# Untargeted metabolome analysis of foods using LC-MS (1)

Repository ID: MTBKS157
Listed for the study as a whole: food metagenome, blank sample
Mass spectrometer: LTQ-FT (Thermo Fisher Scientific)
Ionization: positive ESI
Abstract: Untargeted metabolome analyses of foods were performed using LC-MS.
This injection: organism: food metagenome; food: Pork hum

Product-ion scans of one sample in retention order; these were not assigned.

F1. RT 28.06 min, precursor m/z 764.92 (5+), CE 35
| MZ | abundance |
| ----- | ----- |
| 526.5098 | 145 |
| 656.4421 | 139 |
| 662.5225 | 195 |
| 705.5742 | 292 |
| 742.4843 | 161 |
| 748.3447 | 870 |
| 789.2004 | 1000 |
| 790.0469 | 202 |
| 853.1809 | 385 |
| 917.8502 | 179 |
| 928.7087 | 227 |
| 982.4998 | 131 |
| 993.0684 | 139 |
| 993.7823 | 139 |
| 1057.7371 | 149 |
| 1826.1824 | 195 |
| 1962.1584 | 582 |
| 1989.8363 | 193 |

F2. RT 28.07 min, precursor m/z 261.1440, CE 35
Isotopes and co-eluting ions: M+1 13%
| MZ | abundance |
| ----- | ----- |
| 243.0892 | 1000 |

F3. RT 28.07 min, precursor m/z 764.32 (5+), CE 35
| MZ | abundance |
| ----- | ----- |
| 662.5559 | 188 |
| 705.5996 | 313 |
| 742.2040 | 178 |
| 748.1234 | 491 |
| 789.1141 | 1000 |
| 853.1983 | 358 |
| 863.9430 | 164 |
| 917.5839 | 206 |
| 1647.0814 | 251 |
| 1822.2482 | 244 |
| 1938.5360 | 155 |
| 1940.9249 | 248 |
| 1948.0471 | 232 |
| 1969.4669 | 266 |
| 1970.3582 | 226 |
| 1984.7501 | 533 |
| 1992.4464 | 185 |
| 1997.0824 | 914 |

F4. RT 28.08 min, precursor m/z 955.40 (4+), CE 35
| MZ | abundance |
| ----- | ----- |
| 788.9228 | 209 |
| 864.2845 | 269 |
| 928.8268 | 184 |
| 1047.6194 | 161 |
| 1055.8210 | 176 |
| 1057.7766 | 302 |
| 1104.2668 | 190 |
| 1839.1741 | 380 |
| 1862.8927 | 301 |
| 1910.0865 | 421 |
| 1925.6697 | 439 |
| 1956.0577 | 497 |
| 1972.2068 | 374 |
| 1976.4288 | 623 |
| 1979.9305 | 217 |
| 1984.0076 | 287 |
| 1985.0105 | 1000 |
| 1987.6534 | 272 |

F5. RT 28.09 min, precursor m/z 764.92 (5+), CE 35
| MZ | abundance |
| ----- | ----- |
| 662.5548 | 131 |
| 705.6516 | 153 |
| 748.1984 | 339 |
| 789.2968 | 341 |
| 790.0581 | 129 |
| 853.1943 | 138 |
| 917.7959 | 97 |
| 982.6010 | 87 |
| 1906.8997 | 134 |
| 1944.2247 | 102 |
| 1950.7831 | 144 |
| 1957.5013 | 1000 |
| 1975.9681 | 82 |
| 1977.2273 | 133 |
| 1979.4027 | 231 |
| 1994.2140 | 78 |
| 1998.7526 | 122 |
| 1999.9130 | 154 |

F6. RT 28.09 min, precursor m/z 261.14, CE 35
| MZ | abundance |
| ----- | ----- |
| 243.0664 | 1000 |
| 244.0381 | 13 |

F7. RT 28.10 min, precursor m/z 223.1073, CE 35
| MZ | abundance |
| ----- | ----- |
| 119.9456 | 1000 |
| 205.1047 | 15 |
| 206.0981 | 44 |

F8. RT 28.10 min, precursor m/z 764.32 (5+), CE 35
| MZ | abundance |
| ----- | ----- |
| 789.0995 | 63 |
| 1794.4518 | 40 |
| 1878.0145 | 47 |
| 1922.7448 | 126 |
| 1937.9540 | 108 |
| 1950.4769 | 66 |
| 1955.5266 | 44 |
| 1961.6229 | 46 |
| 1963.8668 | 56 |
| 1966.7115 | 116 |
| 1968.3607 | 1000 |
| 1974.9124 | 151 |
| 1980.2726 | 74 |
| 1982.8323 | 39 |
| 1984.4031 | 61 |
| 1985.9633 | 45 |
| 1993.1819 | 83 |
| 1999.0217 | 116 |

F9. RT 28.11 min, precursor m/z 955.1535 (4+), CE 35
| MZ | abundance |
| ----- | ----- |
| 789.1993 | 83 |
| 937.5092 | 60 |
| 1046.3132 | 64 |
| 1104.9763 | 70 |
| 1217.7323 | 78 |
| 1896.5105 | 59 |
| 1907.6923 | 126 |
| 1934.2675 | 79 |
| 1942.0975 | 100 |
| 1947.0885 | 61 |
| 1959.7858 | 66 |
| 1969.3998 | 143 |
| 1970.3448 | 1000 |
| 1975.7164 | 798 |
| 1992.4049 | 81 |
| 1994.2111 | 138 |
| 1996.8894 | 366 |
| 1998.3621 | 186 |

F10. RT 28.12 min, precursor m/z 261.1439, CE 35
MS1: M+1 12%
| MZ | abundance |
| ----- | ----- |
| 243.0908 | 1000 |
| 244.2508 | 10 |

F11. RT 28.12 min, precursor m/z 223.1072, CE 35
| MZ | abundance |
| ----- | ----- |
| 119.9953 | 1000 |
| 206.0748 | 39 |

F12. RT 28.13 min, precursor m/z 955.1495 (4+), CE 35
| MZ | abundance |
| ----- | ----- |
| 1795.7767 | 90 |
| 1893.9664 | 358 |
| 1896.7755 | 65 |
| 1918.1619 | 56 |
| 1920.5354 | 889 |
| 1933.1561 | 61 |
| 1945.1604 | 74 |
| 1952.5094 | 88 |
| 1960.3129 | 52 |
| 1969.1378 | 98 |
| 1976.8783 | 150 |
| 1977.5729 | 132 |
| 1981.5614 | 58 |
| 1983.8357 | 81 |
| 1985.4508 | 102 |
| 1992.9373 | 1000 |
| 1997.6458 | 312 |
| 1999.1710 | 54 |

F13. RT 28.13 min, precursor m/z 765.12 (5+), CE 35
| MZ | abundance |
| ----- | ----- |
| 619.7206 | 120 |
| 662.8571 | 122 |
| 705.6179 | 232 |
| 748.2048 | 450 |
| 749.0479 | 165 |
| 789.1301 | 555 |
| 789.9882 | 243 |
| 853.1882 | 244 |
| 863.9715 | 147 |
| 917.6108 | 200 |
| 928.7475 | 126 |
| 993.2734 | 176 |
| 1804.5270 | 270 |
| 1948.0808 | 295 |
| 1949.9098 | 220 |
| 1977.0316 | 150 |
| 1983.4774 | 182 |
| 1990.8287 | 1000 |

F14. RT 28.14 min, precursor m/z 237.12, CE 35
| MZ | abundance |
| ----- | ----- |
| 119.9460 | 1000 |
| 191.1360 | 32 |
| 218.9890 | 35 |
| 220.0373 | 26 |

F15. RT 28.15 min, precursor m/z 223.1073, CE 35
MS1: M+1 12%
| MZ | abundance |
| ----- | ----- |
| 119.9700 | 1000 |
| 205.3685 | 22 |
| 206.0855 | 31 |

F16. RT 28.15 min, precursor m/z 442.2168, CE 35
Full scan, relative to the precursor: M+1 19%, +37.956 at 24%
| MZ | abundance |
| ----- | ----- |
| 129.0825 | 89 |
| 186.8368 | 109 |
| 220.1040 | 870 |
| 223.0417 | 1000 |
| 245.1237 | 81 |
| 251.9238 | 148 |
| 279.0236 | 94 |
| 327.1893 | 88 |
| 354.2017 | 290 |
| 401.0685 | 330 |
| 428.7511 | 462 |
| 433.7516 | 663 |

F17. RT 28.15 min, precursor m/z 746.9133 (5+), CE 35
| MZ | abundance |
| ----- | ----- |
| 705.8745 | 44 |
| 874.1375 | 34 |
| 1710.3904 | 27 |
| 1831.5809 | 316 |
| 1873.8890 | 360 |
| 1905.8512 | 86 |
| 1917.2332 | 166 |
| 1929.2185 | 165 |
| 1930.2115 | 285 |
| 1933.9133 | 88 |
| 1948.3151 | 296 |
| 1953.7430 | 130 |
| 1955.7844 | 112 |
| 1962.2379 | 35 |
| 1967.6764 | 151 |
| 1973.9496 | 63 |
| 1982.8098 | 39 |
| 1989.3928 | 1000 |

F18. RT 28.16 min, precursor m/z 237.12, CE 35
| MZ | abundance |
| ----- | ----- |
| 119.9291 | 1000 |
| 191.0457 | 56 |
| 219.1784 | 24 |
| 220.1230 | 26 |

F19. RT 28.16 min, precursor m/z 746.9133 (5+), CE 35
| MZ | abundance |
| ----- | ----- |
| 662.5253 | 76 |
| 705.5911 | 55 |
| 736.4247 | 86 |
| 809.5604 | 87 |
| 874.1261 | 49 |
| 928.7049 | 87 |
| 1889.6034 | 153 |
| 1915.2955 | 51 |
| 1916.9086 | 1000 |
| 1964.5408 | 96 |
| 1974.5901 | 123 |
| 1978.2008 | 128 |
| 1987.1510 | 51 |
| 1988.6682 | 122 |
| 1989.7360 | 109 |
| 1990.9636 | 55 |
| 1991.9493 | 442 |
| 1994.6796 | 705 |

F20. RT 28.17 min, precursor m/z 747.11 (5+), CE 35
| MZ | abundance |
| ----- | ----- |
| 1701.1901 | 102 |
| 1905.1837 | 899 |
| 1913.2345 | 75 |
| 1923.3707 | 113 |
| 1937.9794 | 89 |
| 1946.0092 | 239 |
| 1947.3749 | 179 |
| 1950.6198 | 84 |
| 1961.9603 | 83 |
| 1963.7355 | 345 |
| 1968.8190 | 520 |
| 1976.3578 | 1000 |
| 1977.0331 | 76 |
| 1978.3909 | 78 |
| 1984.2917 | 859 |
| 1989.3279 | 321 |
| 1990.1790 | 146 |
| 1997.6957 | 549 |

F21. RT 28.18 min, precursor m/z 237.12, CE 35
| MZ | abundance |
| ----- | ----- |
| 119.9358 | 1000 |
| 191.0756 | 25 |
| 218.9877 | 56 |
| 220.1142 | 12 |

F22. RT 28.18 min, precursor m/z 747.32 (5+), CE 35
| MZ | abundance |
| ----- | ----- |
| 619.4905 | 68 |
| 662.6009 | 104 |
| 699.4579 | 78 |
| 705.5059 | 179 |
| 736.6730 | 71 |
| 809.4979 | 81 |
| 874.1263 | 124 |
| 928.4680 | 81 |
| 929.1580 | 67 |
| 938.4682 | 56 |
| 993.3392 | 88 |
| 1842.4393 | 66 |
| 1934.8673 | 233 |
| 1943.2345 | 64 |
| 1952.0797 | 112 |
| 1964.0902 | 109 |
| 1980.6632 | 1000 |
| 1988.4935 | 74 |

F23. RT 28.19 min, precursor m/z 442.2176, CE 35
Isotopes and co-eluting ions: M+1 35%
| MZ | abundance |
| ----- | ----- |
| 220.0583 | 667 |
| 223.1213 | 1000 |
| 326.1305 | 95 |
| 345.3885 | 61 |
| 348.4052 | 52 |
| 369.2183 | 83 |
| 384.6871 | 77 |
| 387.8743 | 81 |
| 401.2154 | 196 |
| 409.4007 | 129 |
| 413.1224 | 85 |
| 421.1149 | 160 |
| 423.9214 | 114 |
| 425.6832 | 151 |
| 426.5005 | 271 |
| 430.7065 | 54 |
| 433.4485 | 177 |
| 434.9406 | 70 |

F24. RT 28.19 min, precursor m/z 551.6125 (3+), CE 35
| MZ | abundance |
| ----- | ----- |
| 283.2886 | 41 |
| 311.0629 | 71 |
| 443.7682 | 93 |
| 445.1618 | 44 |
| 457.1760 | 52 |
| 469.6540 | 182 |
| 565.0343 | 123 |
| 569.1471 | 90 |
| 622.6254 | 311 |
| 635.1927 | 66 |
| 663.6658 | 121 |
| 671.9470 | 1000 |
| 672.5858 | 519 |
| 696.9422 | 96 |
| 740.2768 | 62 |
| 745.8391 | 661 |
| 760.1857 | 98 |
| 847.7891 | 45 |

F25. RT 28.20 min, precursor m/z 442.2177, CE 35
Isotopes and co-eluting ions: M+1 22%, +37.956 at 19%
| MZ | abundance |
| ----- | ----- |
| 197.2316 | 51 |
| 220.1223 | 590 |
| 223.0597 | 1000 |
| 228.7958 | 52 |
| 230.1695 | 73 |
| 242.1513 | 38 |
| 245.2217 | 57 |
| 313.2815 | 68 |
| 326.1881 | 139 |
| 340.0409 | 41 |
| 342.2390 | 58 |
| 385.0315 | 124 |
| 386.8820 | 60 |
| 403.0215 | 78 |
| 405.0984 | 100 |
| 422.1889 | 74 |
| 429.1796 | 47 |
| 432.3375 | 225 |

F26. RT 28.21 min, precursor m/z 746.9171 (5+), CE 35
| MZ | abundance |
| ----- | ----- |
| 662.5634 | 88 |
| 695.7747 | 65 |
| 736.5880 | 74 |
| 809.6120 | 81 |
| 874.1115 | 83 |
| 928.7488 | 87 |
| 994.0827 | 76 |
| 1881.1930 | 74 |
| 1886.5756 | 102 |
| 1927.3821 | 97 |
| 1935.7605 | 390 |
| 1953.3396 | 90 |
| 1971.1185 | 232 |
| 1973.3143 | 91 |
| 1979.0671 | 161 |
| 1983.2698 | 1000 |
| 1988.4197 | 209 |
| 1993.8053 | 436 |

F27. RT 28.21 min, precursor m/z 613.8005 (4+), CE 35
| MZ | abundance |
| ----- | ----- |
| 452.7177 | 70 |
| 581.7963 | 59 |
| 678.5987 | 221 |
| 754.7095 | 55 |
| 780.8779 | 69 |
| 798.3571 | 54 |
| 1832.6637 | 163 |
| 1893.2156 | 392 |
| 1903.2689 | 301 |
| 1957.2786 | 190 |
| 1962.1658 | 61 |
| 1969.6757 | 214 |
| 1970.6678 | 181 |
| 1979.4172 | 688 |
| 1981.0862 | 167 |
| 1981.9008 | 86 |
| 1994.9037 | 1000 |
| 1998.7009 | 312 |

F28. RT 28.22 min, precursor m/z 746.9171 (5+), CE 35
| MZ | abundance |
| ----- | ----- |
| 705.6285 | 234 |
| 736.6994 | 212 |
| 806.4026 | 231 |
| 864.1345 | 272 |
| 874.3237 | 257 |
| 928.6349 | 337 |
| 993.3147 | 270 |
| 1836.9574 | 290 |
| 1909.8585 | 181 |
| 1925.2380 | 200 |
| 1930.4835 | 497 |
| 1947.7542 | 356 |
| 1951.8627 | 1000 |
| 1963.5118 | 226 |
| 1966.2673 | 750 |
| 1973.7791 | 330 |
| 1983.6295 | 214 |
| 1985.6741 | 987 |

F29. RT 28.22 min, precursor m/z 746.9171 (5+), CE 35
| MZ | abundance |
| ----- | ----- |
| 662.7164 | 98 |
| 699.7399 | 62 |
| 705.5276 | 168 |
| 736.5613 | 93 |
| 737.5441 | 57 |
| 810.0172 | 75 |
| 864.2543 | 120 |
| 874.0102 | 66 |
| 928.7139 | 76 |
| 939.0635 | 51 |
| 1887.5808 | 88 |
| 1922.6378 | 285 |
| 1944.2721 | 140 |
| 1963.8529 | 279 |
| 1966.1868 | 1000 |
| 1967.5909 | 73 |
| 1985.3748 | 162 |
| 1998.1295 | 57 |

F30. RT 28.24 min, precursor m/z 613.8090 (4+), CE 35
| MZ | abundance |
| ----- | ----- |
| 549.2730 | 137 |
| 553.5023 | 188 |
| 678.4363 | 501 |
| 679.2169 | 410 |
| 733.8245 | 125 |
| 754.6895 | 369 |
| 780.5245 | 191 |
| 798.2412 | 153 |
| 893.9821 | 142 |
| 1895.7335 | 370 |
| 1913.8219 | 206 |
| 1939.8444 | 563 |
| 1963.8400 | 249 |
| 1970.3529 | 209 |
| 1973.6783 | 1000 |
| 1982.0941 | 417 |
| 1985.7704 | 726 |
| 1988.4515 | 212 |

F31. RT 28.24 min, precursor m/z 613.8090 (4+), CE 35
| MZ | abundance |
| ----- | ----- |
| 586.0665 | 113 |
| 665.5063 | 101 |
| 678.7385 | 508 |
| 679.5215 | 130 |
| 732.9019 | 107 |
| 734.5853 | 116 |
| 754.7945 | 139 |
| 1902.4104 | 138 |
| 1946.3391 | 274 |
| 1961.5836 | 331 |
| 1982.4983 | 122 |
| 1984.6713 | 223 |
| 1986.2777 | 1000 |
| 1991.7122 | 133 |
| 1993.0745 | 177 |
| 1993.7543 | 258 |
| 1996.3790 | 316 |
| 1998.9041 | 549 |

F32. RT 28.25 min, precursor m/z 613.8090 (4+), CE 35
| MZ | abundance |
| ----- | ----- |
| 452.7174 | 154 |
| 549.6552 | 199 |
| 586.0535 | 151 |
| 669.7331 | 154 |
| 678.6520 | 1000 |
| 679.5247 | 140 |
| 704.8636 | 157 |
| 713.3663 | 141 |
| 734.1797 | 313 |
| 754.8775 | 442 |
| 780.5485 | 211 |
| 893.7449 | 249 |
| 1834.8700 | 375 |
| 1863.0604 | 192 |
| 1898.7517 | 183 |
| 1961.8669 | 172 |
| 1992.9674 | 620 |
| 1994.7922 | 187 |

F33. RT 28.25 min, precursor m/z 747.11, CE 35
| MZ | abundance |
| ----- | ----- |
| 562.5653 | 409 |
| 577.4736 | 331 |
| 583.4998 | 319 |
| 614.8815 | 288 |
| 632.7541 | 803 |
| 634.2971 | 578 |
| 635.8565 | 502 |
| 662.2338 | 412 |
| 663.8276 | 320 |
| 673.9191 | 355 |
| 707.9053 | 747 |
| 719.4823 | 430 |
| 723.7690 | 1000 |
| 728.1653 | 311 |
| 729.5764 | 562 |
| 731.2730 | 651 |
| 734.9293 | 620 |
| 736.9659 | 552 |

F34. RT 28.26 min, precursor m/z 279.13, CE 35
| MZ | abundance |
| ----- | ----- |
| 115.9954 | 495 |
| 119.0276 | 17 |
| 121.1334 | 16 |
| 135.9642 | 246 |
| 146.9852 | 49 |
| 166.0367 | 24 |
| 204.8305 | 123 |
| 215.1906 | 35 |
| 233.1079 | 79 |
| 234.1332 | 46 |
| 243.0021 | 12 |
| 259.1924 | 56 |
| 261.0548 | 107 |
| 262.0687 | 1000 |
| 270.2256 | 17 |

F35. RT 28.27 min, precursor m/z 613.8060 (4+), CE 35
| MZ | abundance |
| ----- | ----- |
| 549.6094 | 105 |
| 641.9189 | 61 |
| 678.6948 | 384 |
| 679.7186 | 62 |
| 704.8781 | 63 |
| 737.7366 | 110 |
| 754.8705 | 76 |
| 841.3987 | 63 |
| 893.8072 | 61 |
| 1860.0133 | 148 |
| 1908.6046 | 109 |
| 1913.8695 | 88 |
| 1928.9260 | 63 |
| 1934.3346 | 160 |
| 1969.6315 | 72 |
| 1972.4396 | 1000 |
| 1982.5233 | 96 |
| 1997.8969 | 168 |

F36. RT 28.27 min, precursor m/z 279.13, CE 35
| MZ | abundance |
| ----- | ----- |
| 114.1331 | 10 |
| 115.9681 | 422 |
| 136.0482 | 217 |
| 147.0501 | 42 |
| 165.9269 | 14 |
| 166.8434 | 12 |
| 187.0843 | 22 |
| 204.9239 | 70 |
| 215.0667 | 25 |
| 220.1277 | 14 |
| 233.0842 | 64 |
| 234.0360 | 53 |
| 259.0454 | 23 |
| 261.0893 | 84 |
| 262.0826 | 1000 |
| 272.2648 | 13 |

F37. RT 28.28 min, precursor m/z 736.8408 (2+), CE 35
| MZ | abundance |
| ----- | ----- |
| 354.3022 | 33 |
| 501.1586 | 34 |
| 600.1706 | 32 |
| 608.4927 | 1000 |
| 621.2889 | 41 |
| 710.7715 | 52 |
| 712.0038 | 53 |
| 719.2247 | 206 |
| 720.1218 | 49 |
| 727.4030 | 80 |
| 836.6056 | 35 |
| 841.7956 | 38 |
| 902.1938 | 50 |
| 1180.5627 | 90 |
| 1181.6166 | 40 |
| 1215.4736 | 119 |
| 1216.4320 | 44 |
| 1308.3563 | 36 |

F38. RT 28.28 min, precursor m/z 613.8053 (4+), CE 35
| MZ | abundance |
| ----- | ----- |
| 452.7086 | 198 |
| 549.5559 | 239 |
| 553.6461 | 230 |
| 585.8867 | 149 |
| 678.6198 | 1000 |
| 731.5698 | 143 |
| 734.1681 | 208 |
| 737.9276 | 157 |
| 760.7463 | 158 |
| 780.7228 | 156 |
| 797.9344 | 142 |
| 1976.4329 | 463 |
| 1981.2195 | 264 |
| 1987.3054 | 588 |
| 1993.6234 | 778 |
| 1995.9257 | 180 |
| 1998.1268 | 296 |
| 1998.9999 | 149 |

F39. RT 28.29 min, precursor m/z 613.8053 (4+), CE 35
| MZ | abundance |
| ----- | ----- |
| 553.4288 | 76 |
| 669.6872 | 60 |
| 678.5649 | 138 |
| 737.6602 | 61 |
| 754.9151 | 69 |
| 1838.8900 | 1000 |
| 1895.0105 | 242 |
| 1913.8617 | 80 |
| 1927.9774 | 170 |
| 1939.4838 | 271 |
| 1946.7443 | 182 |
| 1954.5419 | 435 |
| 1961.1158 | 373 |
| 1968.9241 | 74 |
| 1979.0187 | 110 |
| 1981.3245 | 213 |
| 1982.2008 | 127 |
| 1991.6146 | 249 |

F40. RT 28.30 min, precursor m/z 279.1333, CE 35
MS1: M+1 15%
| MZ | abundance |
| ----- | ----- |
| 115.9225 | 451 |
| 121.0576 | 10 |
| 136.0452 | 262 |
| 147.0162 | 38 |
| 148.8157 | 11 |
| 204.8351 | 60 |
| 215.1735 | 46 |
| 220.0302 | 13 |
| 233.0976 | 32 |
| 234.0710 | 27 |
| 261.0894 | 76 |
| 262.1181 | 1000 |
| 270.7898 | 13 |

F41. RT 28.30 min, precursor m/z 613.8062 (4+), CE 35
| MZ | abundance |
| ----- | ----- |
| 452.8977 | 143 |
| 553.7189 | 203 |
| 678.5049 | 815 |
| 734.0635 | 329 |
| 760.5103 | 164 |
| 780.7117 | 156 |
| 841.7541 | 259 |
| 1892.7919 | 274 |
| 1913.2408 | 576 |
| 1939.8073 | 155 |
| 1940.9491 | 153 |
| 1950.5011 | 496 |
| 1955.3934 | 374 |
| 1971.9099 | 323 |
| 1985.1667 | 179 |
| 1988.7794 | 284 |
| 1991.5038 | 1000 |
| 1994.7362 | 269 |

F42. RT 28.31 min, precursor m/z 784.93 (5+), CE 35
| MZ | abundance |
| ----- | ----- |
| 526.6003 | 112 |
| 724.9490 | 123 |
| 739.4091 | 148 |
| 745.1287 | 113 |
| 769.9245 | 92 |
| 853.1269 | 174 |
| 917.6131 | 162 |
| 979.0737 | 89 |
| 1043.7119 | 148 |
| 1725.3444 | 120 |
| 1930.1837 | 122 |
| 1949.2548 | 162 |
| 1967.5074 | 1000 |
| 1972.5692 | 673 |
| 1973.2743 | 171 |
| 1980.0311 | 82 |
| 1984.3932 | 108 |
| 1987.9646 | 89 |

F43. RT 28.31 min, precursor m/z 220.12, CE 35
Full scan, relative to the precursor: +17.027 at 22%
| MZ | abundance |
| ----- | ----- |
| 89.9457 | 222 |
| 115.9510 | 29 |
| 174.1425 | 30 |
| 184.0016 | 281 |
| 191.9697 | 16 |
| 202.0301 | 1000 |

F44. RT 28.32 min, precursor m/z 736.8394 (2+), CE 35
| MZ | abundance |
| ----- | ----- |
| 388.3503 | 38 |
| 599.7984 | 64 |
| 608.4733 | 1000 |
| 619.4754 | 32 |
| 666.3871 | 26 |
| 699.6232 | 38 |
| 719.4341 | 104 |
| 774.3768 | 26 |
| 815.9412 | 31 |
| 836.5583 | 34 |
| 862.4437 | 78 |
| 894.7459 | 29 |
| 973.5906 | 29 |
| 990.5729 | 47 |
| 1059.3340 | 23 |
| 1180.4513 | 149 |
| 1215.5829 | 110 |
| 1308.4379 | 58 |

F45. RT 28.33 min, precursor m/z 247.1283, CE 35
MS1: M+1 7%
| MZ | abundance |
| ----- | ----- |
| 132.0706 | 32 |
| 183.0171 | 77 |
| 186.9252 | 29 |
| 201.1244 | 390 |
| 210.8446 | 256 |
| 212.0691 | 78 |
| 228.9792 | 1000 |
| 230.1321 | 33 |

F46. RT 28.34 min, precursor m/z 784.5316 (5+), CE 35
| MZ | abundance |
| ----- | ----- |
| 639.0375 | 324 |
| 739.3389 | 593 |
| 745.2584 | 514 |
| 853.0811 | 431 |
| 914.7190 | 491 |
| 917.7027 | 787 |
| 979.1330 | 355 |
| 1043.4810 | 289 |
| 1854.4114 | 500 |
| 1865.7054 | 353 |
| 1902.3695 | 1000 |
| 1903.7424 | 530 |
| 1920.2854 | 749 |
| 1934.9596 | 412 |
| 1963.8434 | 450 |
| 1981.9828 | 391 |
| 1986.7274 | 427 |
| 1991.9910 | 290 |

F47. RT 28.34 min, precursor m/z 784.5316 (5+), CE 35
| MZ | abundance |
| ----- | ----- |
| 526.4417 | 76 |
| 696.3200 | 70 |
| 738.9471 | 105 |
| 745.2897 | 79 |
| 852.8994 | 96 |
| 914.8994 | 82 |
| 979.0453 | 74 |
| 1043.5405 | 72 |
| 1807.9231 | 104 |
| 1923.3580 | 112 |
| 1935.6183 | 1000 |
| 1944.9052 | 232 |
| 1956.7570 | 317 |
| 1957.3768 | 120 |
| 1965.2572 | 232 |
| 1967.3573 | 253 |
| 1986.5131 | 119 |
| 1990.2214 | 114 |

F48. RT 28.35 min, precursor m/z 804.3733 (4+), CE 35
| MZ | abundance |
| ----- | ----- |
| 767.8673 | 48 |
| 772.4888 | 691 |
| 773.5950 | 50 |
| 786.0196 | 68 |
| 864.7595 | 54 |
| 931.6907 | 88 |
| 960.5334 | 61 |
| 1029.4491 | 86 |
| 1044.1921 | 50 |
| 1898.8937 | 39 |
| 1910.2052 | 86 |
| 1934.4968 | 72 |
| 1963.4811 | 46 |
| 1966.7147 | 68 |
| 1974.0089 | 124 |
| 1978.5946 | 171 |
| 1997.6017 | 1000 |
| 1999.1520 | 142 |

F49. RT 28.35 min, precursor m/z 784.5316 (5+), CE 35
| MZ | abundance |
| ----- | ----- |
| 739.0907 | 237 |
| 745.5350 | 353 |
| 769.9476 | 235 |
| 874.2191 | 128 |
| 917.5122 | 150 |
| 979.3625 | 168 |
| 1043.5261 | 213 |
| 1103.6223 | 114 |
| 1948.7141 | 127 |
| 1952.7194 | 175 |
| 1955.1370 | 142 |
| 1963.0382 | 132 |
| 1964.6698 | 410 |
| 1965.9674 | 226 |
| 1969.8542 | 1000 |
| 1978.6810 | 720 |
| 1986.6674 | 245 |
| 1994.1781 | 173 |

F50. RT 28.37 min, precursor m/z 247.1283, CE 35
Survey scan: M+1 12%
| MZ | abundance |
| ----- | ----- |
| 131.9801 | 26 |
| 183.0312 | 54 |
| 187.0374 | 16 |
| 201.1285 | 309 |
| 210.8681 | 258 |
| 212.0489 | 58 |
| 229.0449 | 1000 |
| 230.0345 | 30 |

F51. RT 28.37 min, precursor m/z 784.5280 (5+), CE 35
| MZ | abundance |
| ----- | ----- |
| 733.3050 | 248 |
| 739.2083 | 278 |
| 745.7722 | 331 |
| 770.4075 | 243 |
| 853.1843 | 496 |
| 917.3684 | 248 |
| 917.9746 | 225 |
| 982.5014 | 255 |
| 1043.4257 | 235 |
| 1879.4055 | 990 |
| 1912.0021 | 474 |
| 1953.4846 | 727 |
| 1961.4480 | 418 |
| 1974.2618 | 594 |
| 1979.1210 | 274 |
| 1988.9042 | 632 |
| 1990.5699 | 297 |
| 1995.8538 | 1000 |

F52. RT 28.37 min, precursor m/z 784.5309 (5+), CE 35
| MZ | abundance |
| ----- | ----- |
| 653.2919 | 228 |
| 690.2830 | 158 |
| 733.4294 | 221 |
| 739.4054 | 383 |
| 745.6074 | 196 |
| 853.2308 | 356 |
| 917.5041 | 318 |
| 918.2724 | 272 |
| 979.1345 | 194 |
| 980.2278 | 257 |
| 982.0744 | 276 |
| 1043.7709 | 254 |
| 1902.1443 | 189 |
| 1958.6936 | 1000 |
| 1966.9509 | 298 |
| 1971.1205 | 233 |
| 1996.4210 | 379 |
| 1999.7628 | 503 |

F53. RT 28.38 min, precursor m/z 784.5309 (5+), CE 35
| MZ | abundance |
| ----- | ----- |
| 696.2532 | 340 |
| 724.4875 | 247 |
| 739.4158 | 396 |
| 745.3157 | 473 |
| 746.1705 | 319 |
| 853.1056 | 428 |
| 938.3955 | 208 |
| 978.9365 | 256 |
| 1043.7694 | 479 |
| 1885.1056 | 391 |
| 1911.8370 | 329 |
| 1935.4288 | 1000 |
| 1978.2091 | 518 |
| 1982.1503 | 630 |
| 1985.8831 | 616 |
| 1989.5109 | 224 |
| 1997.0453 | 495 |
| 1998.1887 | 357 |

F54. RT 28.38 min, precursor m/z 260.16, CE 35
| MZ | abundance |
| ----- | ----- |
| 238.9404 | 10 |
| 242.0894 | 1000 |
| 243.0779 | 759 |

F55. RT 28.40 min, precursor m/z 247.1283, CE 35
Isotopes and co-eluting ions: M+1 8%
| MZ | abundance |
| ----- | ----- |
| 132.0151 | 26 |
| 183.0271 | 66 |
| 187.0522 | 33 |
| 201.0415 | 333 |
| 210.8211 | 269 |
| 212.0044 | 86 |
| 228.9950 | 1000 |
| 230.1322 | 45 |

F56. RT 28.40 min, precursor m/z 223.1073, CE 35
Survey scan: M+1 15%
| MZ | abundance |
| ----- | ----- |
| 119.9953 | 496 |
| 121.0338 | 1000 |
| 177.8586 | 10 |
| 182.9663 | 15 |
| 206.2497 | 27 |
| 207.0148 | 67 |

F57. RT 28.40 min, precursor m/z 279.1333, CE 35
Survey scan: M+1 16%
| MZ | abundance |
| ----- | ----- |
| 115.8715 | 352 |
| 117.0593 | 115 |
| 135.9598 | 48 |
| 136.9769 | 119 |
| 147.1150 | 22 |
| 148.0113 | 21 |
| 205.9163 | 11 |
| 234.1159 | 39 |
| 234.9555 | 28 |
| 244.1722 | 17 |
| 263.1714 | 1000 |
| 271.0697 | 24 |

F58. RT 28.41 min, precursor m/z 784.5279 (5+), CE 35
| MZ | abundance |
| ----- | ----- |
| 696.0787 | 188 |
| 724.5827 | 216 |
| 739.2787 | 413 |
| 745.7267 | 770 |
| 746.7693 | 185 |
| 772.3815 | 184 |
| 853.1666 | 232 |
| 917.6706 | 184 |
| 939.2234 | 149 |
| 979.5248 | 156 |
| 1044.0811 | 196 |
| 1929.0432 | 341 |
| 1947.2286 | 561 |
| 1968.0048 | 397 |
| 1975.2361 | 1000 |
| 1993.0876 | 272 |
| 1995.7502 | 263 |
| 1998.1024 | 239 |

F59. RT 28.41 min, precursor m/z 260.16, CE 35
| MZ | abundance |
| ----- | ----- |
| 214.1566 | 10 |
| 242.1276 | 1000 |
| 243.1721 | 887 |

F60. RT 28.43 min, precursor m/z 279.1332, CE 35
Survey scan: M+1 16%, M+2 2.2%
| MZ | abundance |
| ----- | ----- |
| 115.9656 | 335 |
| 117.0287 | 133 |
| 136.0667 | 202 |
| 137.0016 | 105 |
| 147.0635 | 21 |
| 147.9687 | 16 |
| 234.0331 | 29 |
| 262.1237 | 360 |
| 263.0920 | 1000 |
